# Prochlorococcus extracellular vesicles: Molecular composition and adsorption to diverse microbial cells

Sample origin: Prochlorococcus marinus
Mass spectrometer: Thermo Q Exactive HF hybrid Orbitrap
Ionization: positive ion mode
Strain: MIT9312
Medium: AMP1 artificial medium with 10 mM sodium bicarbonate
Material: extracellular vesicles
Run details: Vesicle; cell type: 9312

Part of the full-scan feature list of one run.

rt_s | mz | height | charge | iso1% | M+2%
741 | 315.999 | 5.5e4 | - | - | -
741 | 254.198 | 5.3e4 | - | - | -
743 | 163.033 | 3.9e5 | - | - | -
745 | 128.118 | 4.9e5 | - | - | -
746 | 120.973 | 1.5e5 | - | - | -
746 | 124.004 | 5.9e4 | - | - | -
746 | 319.937 | 5.2e4 | - | - | -
748 | 142.052 | 1.8e5 | - | - | -
748 | 270.012 | 5.1e4 | - | - | -
748 | 86.097 | 4.6e4 | - | - | -
748 | 252.144 | 3.9e4 | - | - | -
748 | 129.122 | 3.9e4 | - | - | -
749 | 313.000 | 3.3e5 | - | - | -
749 | 200.042 | 2.5e5 | - | - | -
749 | 161.999 | 1.3e5 | - | - | -
749 | 223.987 | 9.7e4 | - | - | -
749 | 261.946 | 8.2e4 | - | - | -
749 | 207.073 | 4.1e4 | - | - | -
750 | 166.046 | 1.3e5 | - | - | -
750 | 157.028 | 1.1e5 | - | - | -
750 | 140.004 | 6.4e4 | - | - | -
750 | 255.962 | 5.7e4 | - | - | -
751 | 137.984 | 1.5e5 | - | - | -
751 | 165.064 | 1.4e5 | - | - | -
751 | 84.012 | 4.6e4 | - | - | -
751 | 438.998 | 4.4e4 | - | - | -
751 | 396.970 | 4.2e4 | - | - | -
752 | 222.057 | 4.9e4 | - | - | -
753 | 218.955 | 5.6e4 | - | - | -
754 | 124.038 | 6.5e4 | - | - | -
754 | 154.005 | 4.4e4 | - | - | -
754 | 143.114 | 4.0e4 | - | - | -
754 | 305.072 | 7.6e4 | - | - | -
754 | 100.025 | 5.2e4 | - | - | -
754 | 405.086 | 4.2e4 | - | - | -
754 | 216.086 | 4.0e4 | - | - | -
756 | 82.014 | 2.7e5 | - | - | -
756 | 154.990 | 1.2e5 | - | - | -
757 | 130.159 | 1.1e5 | - | - | -
757 | 102.034 | 1.0e5 | - | - | -
757 | 167.061 | 4.2e4 | - | - | -
758 | 102.075 | 4.6e4 | - | - | -
759 | 193.057 | 9.6e4 | - | - | -
759 | 302.925 | 6.3e4 | - | - | -
762 | 97.992 | 3.6e5 | - | - | -
762 | 165.051 | 1.5e5 | - | - | -
763 | 528.354 | 6.5e4 | - | - | -
763 | 289.958 | 4.1e4 | - | - | -
764 | 196.017 | 7.9e4 | - | - | -
765 | 253.965 | 1.9e5 | - | - | -
765 | 140.021 | 1.8e5 | - | - | -
765 | 328.978 | 5.1e4 | - | - | -
765 | 454.961 | 4.1e4 | - | - | -
766 | 219.989 | 2.9e5 | - | - | -
766 | 184.037 | 8.4e4 | - | - | -
766 | 183.078 | 7.0e4 | - | - | -
766 | 350.017 | 4.3e4 | - | - | -
767 | 113.060 | 3.9e4 | - | - | -
770 | 237.001 | 1.5e5 | - | - | -
770 | 195.974 | 1.4e5 | - | - | -
770 | 143.067 | 1.1e5 | - | - | -
770 | 143.011 | 9.2e4 | - | - | -
770 | 437.997 | 8.5e4 | - | - | -
770 | 184.075 | 8.1e4 | - | - | -
770 | 224.073 | 4.2e4 | - | - | -
771 | 221.023 | 4.8e5 | - | - | -
771 | 231.983 | 2.3e5 | - | - | -
771 | 314.002 | 9.8e4 | - | - | -
771 | 155.982 | 8.7e4 | - | - | -
771 | 140.067 | 7.1e4 | - | - | -
771 | 452.395 | 4.3e4 | - | - | -
771 | 254.999 | 4.3e4 | - | - | -
771 | 247.961 | 4.2e4 | - | - | -
771 | 337.935 | 4.1e4 | - | - | -
772 | 138.027 | 1.0e5 | - | - | -
772 | 267.976 | 8.2e4 | - | - | -
772 | 150.051 | 6.3e4 | - | - | -
772 | 87.092 | 2.7e5 | - | - | -
772 | 206.078 | 8.1e4 | - | - | -
772 | 340.970 | 5.8e4 | - | - | -
772 | 259.024 | 4.7e4 | - | - | -
772 | 339.935 | 4.4e4 | - | - | -
772 | 153.114 | 4.3e4 | - | - | -
773 | 119.082 | 3.9e5 | - | - | -
773 | 281.945 | 7.4e4 | - | - | -
773 | 454.929 | 5.0e4 | - | - | -
774 | 259.963 | 2.4e5 | 1 | 19 | 29
774 | 223.955 | 1.5e5 | - | - | -
774 | 241.953 | 8.1e4 | - | - | -
774 | 342.004 | 5.6e4 | - | - | -
774 | 257.930 | 5.2e4 | - | - | -
774 | 222.921 | 5.0e4 | - | - | -
775 | 182.078 | 4.9e5 | - | - | -
775 | 260.997 | 4.0e5 | 1 | 29 | 33
775 | 242.999 | 3.4e5 | 1 | 16 | 15
775 | 201.973 | 1.9e5 | - | - | -
775 | 348.977 | 1.9e5 | 1 | 31 | 23
775 | 276.975 | 1.8e5 | - | - | -
775 | 223.033 | 1.4e5 | - | - | -
775 | 303.921 | 1.3e5 | - | - | -
775 | 217.951 | 9.3e4 | - | - | -
775 | 400.931 | 8.8e4 | - | - | -
775 | 362.946 | 7.7e4 | - | - | -
775 | 280.984 | 7.3e4 | - | - | -
775 | 187.098 | 4.0e4 | - | - | -
776 | 442.912 | 1.2e5 | - | - | -
776 | 134.118 | 9.5e4 | - | - | -
776 | 281.939 | 9.3e4 | - | - | -
776 | 297.917 | 9.0e4 | - | - | -
776 | 540.877 | 7.0e4 | - | - | -
776 | 356.941 | 6.6e4 | - | - | -
776 | 385.955 | 6.0e4 | - | - | -
776 | 386.951 | 6.0e4 | - | - | -
776 | 439.883 | 5.1e4 | - | - | -
776 | 323.967 | 5.1e4 | - | - | -
776 | 360.950 | 5.1e4 | - | - | -
777 | 401.899 | 9.2e4 | - | - | -
777 | 163.076 | 4.5e4 | - | - | -
777 | 480.830 | 4.5e4 | - | - | -
777 | 790.711 | 4.3e4 | - | - | -
777 | 341.964 | 4.2e4 | - | - | -
778 | 499.863 | 2.3e5 | 1 | 29 | 31
778 | 242.223 | 1.7e5 | - | - | -
778 | 597.827 | 9.5e4 | 1 | 43 | -
778 | 515.840 | 7.2e4 | - | - | -
778 | 222.012 | 5.1e4 | - | - | -
778 | 169.109 | 4.1e4 | - | - | -
779 | 399.890 | 1.5e5 | - | - | -
779 | 654.788 | 8.7e4 | - | - | -
779 | 572.789 | 7.4e4 | - | - | -
779 | 285.030 | 5.9e4 | - | - | -
779 | 768.738 | 5.0e4 | - | - | -
780 | 556.812 | 2.2e5 | 1 | 28 | 32
780 | 458.850 | 2.1e5 | - | - | -
780 | 279.983 | 7.9e4 | - | - | -
780 | 774.733 | 6.9e4 | 1 | 45 | -
780 | 527.995 | 6.3e4 | - | - | -
780 | 754.753 | 5.9e4 | - | - | -
780 | 576.800 | 5.8e4 | - | - | -
780 | 796.713 | 5.4e4 | - | - | -
780 | 155.129 | 5.3e4 | - | - | -
780 | 598.781 | 5.2e4 | - | - | -
780 | 496.833 | 5.1e4 | - | - | -
780 | 133.076 | 4.3e4 | - | - | -
780 | 394.353 | 4.1e4 | - | - | -
781 | 676.772 | 9.4e4 | - | - | -
781 | 353.936 | 8.5e4 | - | - | -
781 | 578.795 | 5.0e4 | - | - | -
781 | 696.746 | 4.5e4 | - | - | -
783 | 380.858 | 4.6e4 | - | - | -
784 | 377.960 | 1.4e5 | - | - | -
785 | 183.975 | 1.4e5 | - | - | -
785 | 519.835 | 5.3e4 | - | - | -
785 | 670.765 | 4.4e4 | - | - | -
786 | 478.822 | 6.4e4 | - | - | -
786 | 272.970 | 4.5e4 | - | - | -
786 | 313.143 | 4.5e4 | - | - | -
787 | 475.937 | 8.0e4 | - | - | -
788 | 415.212 | 4.1e4 | - | - | -
789 | 146.980 | 2.3e5 | - | - | -
789 | 576.786 | 4.2e4 | - | - | -
790 | 654.775 | 4.0e4 | - | - | -
792 | 513.844 | 4.3e4 | - | - | -
793 | 477.913 | 5.1e4 | - | - | -
793 | 457.841 | 5.5e4 | - | - | -
794 | 460.825 | 1.0e5 | - | - | -
795 | 678.743 | 5.4e4 | - | - | -
795 | 555.818 | 4.0e4 | - | - | -
799 | 456.841 | 2.9e5 | - | - | -
799 | 554.818 | 1.8e5 | - | - | -
799 | 262.907 | 1.1e5 | - | - | -
799 | 240.925 | 6.7e4 | - | - | -
800 | 433.887 | 2.8e5 | - | - | -
800 | 497.867 | 1.6e5 | - | - | -
800 | 798.694 | 4.3e4 | - | - | -
801 | 270.279 | 2.4e5 | 1 | 22 | -
801 | 219.187 | 1.1e5 | - | - | -
801 | 306.030 | 6.2e4 | - | - | -
802 | 438.843 | 3.5e5 | - | - | -
802 | 558.789 | 8.0e4 | - | - | -
802 | 142.119 | 7.0e4 | - | - | -
802 | 158.129 | 6.6e4 | - | - | -
802 | 162.103 | 4.0e4 | - | - | -
803 | 85.051 | 4.6e4 | - | - | -
803 | 514.838 | 4.4e4 | - | - | -
803 | 382.866 | 3.9e4 | - | - | -
804 | 358.876 | 9.1e4 | - | - | -
804 | 164.930 | 7.1e4 | - | - | -
804 | 172.144 | 5.9e4 | - | - | -
804 | 100.040 | 4.0e4 | - | - | -
805 | 473.958 | 6.7e4 | - | - | -
807 | 626.816 | 8.4e4 | - | - | -
808 | 188.958 | 4.5e4 | - | - | -
808 | 143.154 | 4.3e4 | - | - | -
811 | 292.014 | 5.4e5 | - | - | -
812 | 144.081 | 4.0e4 | - | - | -
815 | 336.894 | 4.5e5 | - | - | -
815 | 115.061 | 4.6e4 | - | - | -
816 | 416.861 | 5.6e5 | - | - | -
816 | 505.176 | 7.2e4 | - | - | -
816 | 204.087 | 4.3e4 | - | - | -
817 | 325.113 | 1.6e5 | - | - | -
818 | 723.100 | 2.2e5 | 1 | 33 | 22
818 | 603.154 | 2.0e5 | 1 | 24 | -
818 | 625.123 | 7.4e4 | - | - | -
818 | 195.088 | 3.9e4 | - | - | -
818 | 739.077 | 3.9e4 | - | - | -
819 | 396.861 | 5.6e4 | - | - | -
819 | 527.159 | 4.9e5 | 1 | 19 | -
819 | 487.166 | 1.3e5 | - | - | -
819 | 223.977 | 8.3e4 | - | - | -
819 | 821.077 | 5.8e4 | - | - | -
819 | 504.192 | 4.5e4 | - | - | -
822 | 500.863 | 4.1e4 | - | - | -
823 | 157.108 | 1.9e5 | - | - | -
823 | 654.774 | 5.1e4 | - | - | -
823 | 225.196 | 4.5e4 | - | - | -
826 | 88.088 | 1.4e5 | - | - | -
828 | 91.055 | 8.2e4 | - | - | -
829 | 514.860 | 6.1e4 | - | - | -
829 | 498.868 | 5.1e4 | - | - | -
829 | 621.784 | 4.2e4 | - | - | -
830 | 507.919 | 1.5e5 | - | - | -
830 | 605.896 | 8.8e4 | - | - | -
831 | 98.985 | 5.3e5 | - | - | -
831 | 294.938 | 1.7e5 | - | - | -
831 | 656.765 | 1.3e5 | - | - | -
831 | 588.869 | 7.0e4 | - | - | -
831 | 531.864 | 5.3e4 | - | - | -
832 | 512.862 | 4.0e5 | - | - | -
832 | 490.892 | 1.1e5 | - | - | -
832 | 501.860 | 4.2e4 | - | - | -
833 | 353.921 | 1.4e5 | - | - | -
833 | 447.347 | 4.0e4 | - | - | -
833 | 115.060 | 3.9e4 | - | - | -
834 | 528.839 | 2.4e5 | - | - | -
834 | 164.128 | 1.4e5 | - | - | -
834 | 654.787 | 4.5e4 | - | - | -
834 | 572.789 | 4.0e4 | - | - | -
835 | 196.961 | 4.6e5 | - | - | -
835 | 392.915 | 1.6e5 | - | - | -
835 | 703.872 | 6.5e4 | - | - | -
835 | 120.966 | 5.5e4 | - | - | -
835 | 142.123 | 4.1e4 | - | - | -
836 | 409.941 | 1.5e5 | - | - | -
836 | 708.815 | 8.5e4 | - | - | -
836 | 612.837 | 4.0e4 | - | - | -
836 | 180.113 | 3.9e4 | - | - | -
838 | 806.793 | 4.4e4 | - | - | -
839 | 144.113 | 7.2e4 | - | - | -
839 | 112.062 | 4.9e4 | - | - | -
839 | 774.721 | 4.8e4 | - | - | -
840 | 114.103 | 1.7e5 | - | - | -
840 | 218.943 | 8.6e4 | - | - | -
840 | 599.801 | 7.5e4 | - | - | -
840 | 555.818 | 4.5e4 | - | - | -
840 | 98.097 | 4.0e4 | - | - | -
841 | 216.086 | 4.6e4 | - | - | -
843 | 536.807 | 6.7e4 | - | - | -
843 | 654.777 | 6.0e4 | - | - | -
843 | 339.345 | 5.8e4 | - | - | -
843 | 754.729 | 5.3e4 | - | - | -
844 | 228.207 | 4.5e4 | - | - | -
845 | 316.952 | 1.4e5 | - | - | -
845 | 379.905 | 1.1e5 | - | - | -
845 | 359.921 | 8.7e4 | - | - | -
845 | 436.854 | 8.0e4 | - | - | -
845 | 117.086 | 7.1e4 | - | - | -
845 | 183.965 | 5.1e4 | - | - | -
845 | 426.958 | 5.0e4 | - | - | -
845 | 316.897 | 4.7e4 | - | - | -
845 | 259.948 | 4.7e4 | - | - | -
845 | 374.942 | 4.5e4 | - | - | -
845 | 244.025 | 3.3e5 | - | - | -
845 | 458.837 | 7.3e4 | - | - | -
845 | 161.993 | 6.4e4 | - | - | -
845 | 256.928 | 5.8e4 | - | - | -
845 | 246.021 | 5.8e4 | - | - | -
845 | 260.002 | 5.5e4 | - | - | -
845 | 157.134 | 4.3e4 | - | - | -
845 | 231.005 | 3.9e4 | - | - | -
847 | 328.982 | 1.1e5 | - | - | -
847 | 213.988 | 1.1e5 | - | - | -
847 | 193.063 | 4.1e4 | - | - | -
848 | 311.964 | 1.3e5 | - | - | -
848 | 84.058 | 4.0e4 | - | - | -
849 | 165.064 | 6.2e4 | - | - | -
850 | 318.904 | 8.8e4 | - | - | -
850 | 260.958 | 8.1e4 | - | - | -
851 | 208.133 | 5.3e4 | - | - | -
853 | 140.107 | 3.9e4 | - | - | -
854 | 316.907 | 5.4e5 | 1 | 14 | -
854 | 634.783 | 1.4e5 | - | - | -
854 | 375.944 | 9.3e4 | - | - | -
854 | 332.885 | 8.8e4 | - | - | -
854 | 251.991 | 6.2e4 | - | - | -
855 | 318.994 | 1.5e5 | - | - | -
855 | 513.863 | 5.6e4 | - | - | -
856 | 241.004 | 4.7e4 | - | - | -
856 | 418.886 | 4.5e4 | - | - | -
856 | 100.040 | 4.0e4 | - | - | -
857 | 610.837 | 2.1e5 | - | - | -
857 | 218.931 | 1.4e5 | - | - | -
857 | 382.866 | 5.5e4 | - | - | -
857 | 801.848 | 4.8e4 | - | - | -
858 | 103.132 | 3.9e4 | - | - | -
858 | 84.045 | 3.9e4 | - | - | -
860 | 471.889 | 7.6e4 | - | - | -
860 | 678.741 | 5.1e4 | - | - | -
860 | 798.693 | 3.9e4 | - | - | -
861 | 417.889 | 5.1e4 | - | - | -
862 | 144.081 | 4.1e4 | - | - | -
863 | 885.153 | 7.3e4 | - | - | -
863 | 806.793 | 4.4e4 | - | - | -
863 | 268.014 | 3.5e5 | - | - | -
863 | 765.206 | 2.3e5 | 1 | 28 | -
863 | 277.968 | 1.4e5 | - | - | -
863 | 667.229 | 1.3e5 | 1 | 30 | -
863 | 325.113 | 4.4e4 | - | - | -
863 | 162.103 | 4.0e4 | - | - | -
863 | 342.139 | 3.9e4 | - | - | -
863 | 187.126 | 3.9e4 | - | - | -
864 | 259.957 | 5.4e5 | - | - | -
864 | 689.212 | 1.7e5 | 1 | 25 | -
864 | 666.245 | 5.9e4 | - | - | -
864 | 787.176 | 4.3e4 | - | - | -
865 | 649.219 | 5.5e4 | - | - | -
865 | 360.937 | 5.0e4 | - | - | -
865 | 361.936 | 4.2e4 | - | - | -
865 | 695.803 | 4.1e4 | - | - | -
865 | 504.192 | 4.0e4 | - | - | -
865 | 612.838 | 3.9e4 | - | - | -
866 | 183.124 | 5.5e4 | - | - | -
871 | 88.113 | 9.3e4 | - | - | -
872 | 171.124 | 5.9e4 | - | - | -
873 | 381.913 | 1.1e5 | - | - | -
873 | 220.170 | 4.1e4 | - | - | -
874 | 221.128 | 6.6e4 | - | - | -
875 | 377.960 | 9.6e4 | - | - | -
875 | 261.954 | 8.6e4 | - | - | -
875 | 338.890 | 5.3e4 | - | - | -
876 | 226.023 | 1.9e5 | - | - | -
878 | 282.973 | 2.1e5 | - | - | -
879 | 158.129 | 4.1e4 | - | - | -
879 | 776.711 | 6.1e4 | - | - | -
881 | 117.103 | 4.2e4 | - | - | -
882 | 119.082 | 4.5e5 | - | - | -
882 | 279.983 | 5.2e4 | - | - | -
882 | 447.347 | 4.1e4 | - | - | -
884 | 142.123 | 4.3e4 | - | - | -
885 | 205.108 | 3.9e4 | - | - | -
886 | 754.729 | 4.4e4 | - | - | -
886 | 124.076 | 3.9e4 | - | - | -
887 | 216.086 | 4.6e4 | - | - | -
888 | 178.109 | 3.9e4 | - | - | -
888 | 190.957 | 3.9e4 | - | - | -
892 | 122.097 | 4.0e4 | - | - | -
893 | 527.996 | 5.5e4 | - | - | -
893 | 84.058 | 4.1e4 | - | - | -
894 | 107.061 | 4.0e4 | - | - | -
894 | 142.119 | 6.4e4 | - | - | -
894 | 113.060 | 4.8e4 | - | - | -
894 | 210.112 | 4.0e4 | - | - | -
896 | 152.118 | 4.3e4 | - | - | -
897 | 176.071 | 4.1e4 | - | - | -
898 | 162.981 | 4.2e4 | - | - | -
899 | 846.309 | 9.5e4 | - | - | -
899 | 180.113 | 4.0e4 | - | - | -
901 | 259.255 | 4.9e4 | - | - | -
901 | 513.863 | 4.5e4 | - | - | -
901 | 153.066 | 4.1e4 | - | - | -
904 | 262.044 | 2.0e5 | - | - | -
904 | 146.118 | 4.7e4 | - | - | -
905 | 480.880 | 4.5e4 | - | - | -
905 | 349.978 | 4.1e4 | - | - | -
906 | 317.965 | 6.2e4 | - | - | -
906 | 242.000 | 5.7e4 | - | - | -
906 | 342.961 | 4.2e4 | - | - | -
907 | 170.140 | 7.4e4 | - | - | -
908 | 142.086 | 3.9e4 | - | - | -
909 | 145.108 | 5.5e4 | - | - | -
909 | 84.058 | 4.4e4 | - | - | -
910 | 275.935 | 2.2e5 | - | - | -
910 | 380.917 | 1.3e5 | - | - | -
910 | 475.937 | 7.4e4 | - | - | -
910 | 222.012 | 4.5e4 | - | - | -
910 | 222.018 | 9.6e4 | - | - | -
910 | 775.733 | 4.7e4 | - | - | -
910 | 245.186 | 4.3e4 | - | - | -
910 | 379.905 | 4.2e4 | - | - | -
910 | 264.041 | 4.1e4 | - | - | -
911 | 323.967 | 4.2e4 | - | - | -
912 | 223.015 | 1.2e5 | - | - | -
913 | 115.060 | 4.2e4 | - | - | -
914 | 148.108 | 7.5e4 | - | - | -
914 | 151.087 | 7.0e4 | - | - | -
915 | 576.786 | 5.4e4 | - | - | -
915 | 184.037 | 4.6e4 | - | - | -
915 | 156.113 | 4.1e4 | - | - | -
915 | 474.824 | 4.0e4 | - | - | -
